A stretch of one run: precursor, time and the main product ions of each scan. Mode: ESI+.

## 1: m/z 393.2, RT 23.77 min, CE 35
127.1(2949),
145.0(9623),
187.2(325),
231.1(654),
249.0(395),
339.2(1020),
357.1(4426),
375.1(9999)

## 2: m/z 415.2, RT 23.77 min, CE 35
329.3(594),
371.2(9999)

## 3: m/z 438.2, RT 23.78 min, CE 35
127.1(358),
128.0(317),
145.0(3486),
146.1(2624),
231.1(275),
340.2(561),
357.4(737),
358.1(2075),
375.2(895),
376.0(2761),
393.1(2544),
394.0(9999),
395.3(504)

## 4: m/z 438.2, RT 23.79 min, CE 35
127.1(594),
145.0(5019),
187.1(242),
339.1(421),
357.1(2209),
374.9(2702),
392.4(1605),
393.0(9999),
394.0(636)

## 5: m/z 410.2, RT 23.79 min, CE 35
145.0(224),
375.1(274),
392.9(9999)

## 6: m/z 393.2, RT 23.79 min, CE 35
127.0(2634),
144.9(9486),
187.2(331),
231.1(560),
249.1(345),
339.1(1135),
357.0(3942),
375.0(9999)

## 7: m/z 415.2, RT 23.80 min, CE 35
227.2(240),
329.2(553),
371.3(9999)

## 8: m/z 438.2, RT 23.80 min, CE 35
127.1(568),
128.1(367),
145.0(3803),
146.1(3000),
231.1(250),
339.8(560),
357.2(471),
358.1(2461),
375.4(1211),
376.1(2700),
393.2(2768),
394.0(9999),
395.3(831),
407.4(205)

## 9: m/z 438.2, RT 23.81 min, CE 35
127.1(466),
145.0(3923),
231.1(232),
248.9(207),
339.3(370),
357.0(2082),
375.0(2158),
376.1(221),
391.4(300),
392.9(9999),
394.2(459)

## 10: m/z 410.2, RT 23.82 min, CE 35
392.9(9999)

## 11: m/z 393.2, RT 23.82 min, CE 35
127.1(2529),
145.1(8988),
187.1(334),
231.1(702),
249.1(317),
338.7(289),
339.3(779),
357.0(4179),
375.0(9999)

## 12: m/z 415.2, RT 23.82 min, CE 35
227.1(253),
329.4(583),
371.3(9999)

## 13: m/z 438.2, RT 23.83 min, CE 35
126.9(337),
144.9(3318),
146.0(2790),
339.4(288),
340.2(528),
357.5(1132),
358.2(1980),
375.4(1417),
376.1(2617),
393.1(2367),
394.0(9999),
395.3(1680),
407.1(235),
421.3(945)

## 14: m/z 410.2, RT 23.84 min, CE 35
375.1(242),
392.9(9999)

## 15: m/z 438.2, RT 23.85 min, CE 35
127.0(582),
145.0(5419),
187.1(274),
231.1(295),
339.2(673),
357.0(2610),
374.3(210),
375.0(3293),
393.0(9999),
394.2(304),
420.2(276)

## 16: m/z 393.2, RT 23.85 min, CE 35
127.1(2517),
145.0(9530),
149.0(388),
187.2(366),
213.0(234),
231.1(652),
249.0(289),
339.1(990),
346.9(348),
356.4(309),
357.1(4321),
375.0(9999)

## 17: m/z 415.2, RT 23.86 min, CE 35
227.2(238),
329.3(560),
371.2(9999),
397.1(303)

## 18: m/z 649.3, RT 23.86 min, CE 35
305.3(310),
313.1(885),
345.1(1328),
363.1(220),
496.4(870),
514.3(257),
525.9(282),
573.3(662),
599.2(615),
605.4(264),
617.2(9999),
631.2(6894)

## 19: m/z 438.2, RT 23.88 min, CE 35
127.1(631),
145.0(4660),
339.1(565),
357.0(2335),
375.0(3305),
391.4(1138),
392.3(3469),
393.1(9999),
394.1(627),
395.3(586),
402.1(1099),
419.3(1077),
420.2(1014),
421.2(594)

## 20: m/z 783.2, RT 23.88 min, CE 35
255.1(9999),
260.1(712),
335.0(273),
353.1(2018),
431.2(2590)

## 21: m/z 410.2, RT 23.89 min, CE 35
357.0(242),
365.2(352),
375.0(684),
392.9(9999)

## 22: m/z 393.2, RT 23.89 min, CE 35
127.1(2531),
145.1(7983),
149.0(1402),
150.0(684),
231.2(712),
279.8(536),
329.1(581),
339.0(928),
347.0(897),
349.3(666),
356.5(662),
357.1(4306),
374.6(2152),
375.2(9999)

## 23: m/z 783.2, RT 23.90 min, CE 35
255.2(9999),
256.3(6567),
260.1(926),
261.2(556),
271.2(213),
335.1(357),
353.2(2123),
354.1(1452),
431.2(1977),
432.2(2263),
608.3(239)

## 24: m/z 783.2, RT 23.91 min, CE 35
255.1(9999),
256.2(1175),
260.1(605),
299.1(201),
353.1(2091),
354.2(261),
431.2(2715),
432.2(438),
748.1(784)

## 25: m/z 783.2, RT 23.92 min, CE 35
255.2(9999),
256.1(6498),
260.2(871),
261.1(471),
335.1(304),
353.0(2189),
354.1(1782),
431.2(1977),
432.3(1953),
608.3(321)

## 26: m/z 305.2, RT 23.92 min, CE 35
136.0(273),
152.1(1765),
164.0(3862),
170.1(1301),
182.1(2363),
287.1(9999)

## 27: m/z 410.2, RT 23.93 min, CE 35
144.9(219),
351.5(237),
357.0(343),
365.2(575),
366.2(240),
374.3(584),
375.1(533),
378.1(224),
391.8(659),
392.9(9999)

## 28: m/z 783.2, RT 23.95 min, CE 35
255.1(9999),
256.3(1224),
260.1(715),
299.1(203),
335.2(283),
353.1(1971),
354.2(226),
431.2(2663),
432.2(415),
748.2(596),
765.2(204)

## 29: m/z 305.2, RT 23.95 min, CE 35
136.1(269),
152.1(1744),
164.1(3486),
170.1(1219),
182.1(2248),
287.1(9999)

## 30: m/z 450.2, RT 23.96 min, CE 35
185.2(265),
243.1(367),
275.3(289),
293.4(268),
369.2(508),
378.7(613),
387.2(392),
397.1(1069),
406.2(242),
414.6(2658),
415.3(7060),
418.4(224),
432.1(3305),
432.8(9999)

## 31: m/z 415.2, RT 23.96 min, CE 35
121.2(687),
149.1(2627),
167.1(3357),
213.1(1384),
215.1(762),
229.2(809),
231.1(1130),
233.1(997),
257.1(2463),
275.1(1422),
361.2(957),
371.3(6562),
379.1(1861),
397.2(9999)

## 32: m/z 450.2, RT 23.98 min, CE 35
378.9(551),
396.4(215),
397.2(788),
414.4(1727),
415.1(9013),
431.3(641),
432.2(2190),
432.8(9999)

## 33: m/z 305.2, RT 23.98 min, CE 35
152.1(1233),
164.1(2522),
170.1(919),
182.0(1830),
287.1(9999)

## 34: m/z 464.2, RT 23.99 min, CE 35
135.2(2890),
153.1(1894),
171.1(1881),
231.1(5405),
249.0(9999),
261.3(1743),
301.1(1697),
302.1(1972),
365.3(1763),
383.2(5336),
401.2(3166),
419.0(1709),
420.3(2069),
446.1(9848)

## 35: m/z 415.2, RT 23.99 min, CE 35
121.1(1380),
149.1(2666),
167.1(3645),
213.1(1208),
229.2(770),
231.2(1394),
233.1(1121),
239.3(632),
257.1(2381),
275.3(1620),
361.2(758),
371.3(5805),
379.2(1693),
397.2(9999)

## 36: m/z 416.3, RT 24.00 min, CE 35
133.1(1034),
149.2(732),
150.1(357),
167.1(698),
168.2(554),
191.2(1545),
209.1(7104),
258.3(375),
370.4(1421),
371.0(9999),
372.2(1231),
380.2(327),
397.2(1184),
398.3(2217)

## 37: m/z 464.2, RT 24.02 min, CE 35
135.1(2423),
145.0(1009),
153.1(2832),
171.2(1093),
231.1(4816),
249.0(9999),
302.2(1067),
347.2(1111),
365.2(1608),
383.2(3764),
401.3(2546),
419.1(1115),
420.3(1835),
446.2(5346)

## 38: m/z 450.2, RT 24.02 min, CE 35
243.2(211),
351.3(272),
361.1(255),
369.2(412),
378.9(563),
386.9(311),
397.0(1644),
404.2(373),
414.2(1037),
415.0(9999),
431.1(216),
431.8(428),
432.7(7900)

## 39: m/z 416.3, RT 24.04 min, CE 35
133.2(881),
149.1(280),
150.2(317),
167.1(471),
168.1(342),
191.2(1341),
209.0(7016),
258.3(345),
353.2(283),
362.2(244),
370.9(9999),
372.2(1164),
380.0(376),
398.1(2231)

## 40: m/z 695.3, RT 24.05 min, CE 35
333.3(371),
351.2(248),
524.3(254),
538.3(3205),
556.3(3635),
631.3(274),
645.2(1067),
663.3(9999),
677.2(556)

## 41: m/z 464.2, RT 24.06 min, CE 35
135.1(1677),
153.1(2622),
171.2(1575),
231.0(4353),
249.0(9999),
261.3(1138),
302.3(1315),
365.3(1278),
383.3(3479),
401.1(1588),
420.4(2015),
428.7(1482),
446.2(4892),
447.1(1140)

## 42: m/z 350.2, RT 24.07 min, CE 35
305.2(9999)

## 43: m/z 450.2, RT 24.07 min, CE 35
225.3(399),
243.3(234),
361.2(285),
369.1(760),
379.2(383),
387.1(370),
396.5(263),
397.3(1306),
404.2(351),
405.2(225),
415.0(9999),
432.3(2776),
433.0(4426),
441.1(256)

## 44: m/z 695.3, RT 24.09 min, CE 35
524.2(551),
538.3(3247),
539.3(558),
556.3(4387),
557.3(433),
631.2(311),
645.3(745),
646.2(221),
663.2(9999),
664.3(1467)

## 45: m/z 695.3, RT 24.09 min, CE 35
538.3(2087),
539.3(1583),
556.3(1881),
557.3(1183),
645.3(905),
646.3(742),
663.2(9999),
664.3(7211),
678.2(243)

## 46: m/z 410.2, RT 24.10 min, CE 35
365.0(9999)

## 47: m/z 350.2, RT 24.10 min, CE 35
287.2(217),
305.1(9999),
332.1(229)

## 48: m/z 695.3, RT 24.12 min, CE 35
524.2(415),
538.3(3405),
539.3(570),
556.3(4904),
557.3(406),
631.3(284),
645.3(835),
663.2(9999),
664.3(1310)

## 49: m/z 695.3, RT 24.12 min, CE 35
538.3(1485),
539.3(1772),
556.3(1434),
557.4(1909),
614.3(220),
632.3(219),
645.3(743),
646.3(845),
663.3(8022),
664.3(9999),
678.2(247)

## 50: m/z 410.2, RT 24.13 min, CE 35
365.1(9999)

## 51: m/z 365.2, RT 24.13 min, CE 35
166.1(2036),
182.1(234),
194.1(745),
212.1(9999),
301.2(326),
333.0(217),
347.1(784)

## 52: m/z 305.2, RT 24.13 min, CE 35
152.1(625),
164.1(1484),
170.1(592),
182.0(1575),
244.9(239),
287.1(9999),
288.3(245)

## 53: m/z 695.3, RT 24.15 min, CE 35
524.3(415),
538.3(3051),
539.3(617),
556.3(4267),
557.4(372),
631.1(316),
645.3(820),
663.2(9999),
664.2(1212)

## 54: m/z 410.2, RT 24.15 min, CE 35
365.1(9999)

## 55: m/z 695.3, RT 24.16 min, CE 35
506.4(213),
538.3(2230),
539.4(2143),
556.3(1991),
557.3(2084),
614.3(236),
632.3(218),
645.3(658),
646.2(821),
663.3(7802),
664.3(9999),
677.3(214),
678.3(320)

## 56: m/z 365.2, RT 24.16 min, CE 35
166.1(1935),
182.0(238),
194.1(691),
212.1(9999),
301.3(292),
347.0(1114)

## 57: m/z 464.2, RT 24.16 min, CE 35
135.1(944),
145.1(577),
153.0(682),
231.1(4060),
243.3(651),
249.1(9999),
261.2(1731),
321.1(950),
347.1(1941),
365.2(2169),
383.2(1878),
420.2(649),
428.9(794),
447.0(468)

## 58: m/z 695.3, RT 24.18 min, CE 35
524.3(389),
538.3(3398),
539.3(599),
556.3(4328),
557.3(318),
631.2(330),
645.2(740),
663.2(9999),
664.3(1123),
677.3(204)

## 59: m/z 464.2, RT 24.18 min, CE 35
135.1(922),
153.1(648),
231.0(4055),
243.3(591),
249.1(9999),
261.3(1622),
321.2(1227),
347.2(1972),
365.3(1854),
383.2(2156),
401.3(518),
420.2(931),
429.0(1159),
446.4(433)

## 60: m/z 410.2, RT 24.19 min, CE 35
365.1(9999)

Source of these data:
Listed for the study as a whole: Medicago truncatula, blank sample
MS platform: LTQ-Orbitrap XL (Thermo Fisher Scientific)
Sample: tissue: shoot; treatment: Unlabeled; organism: Medicago truncatula
Project: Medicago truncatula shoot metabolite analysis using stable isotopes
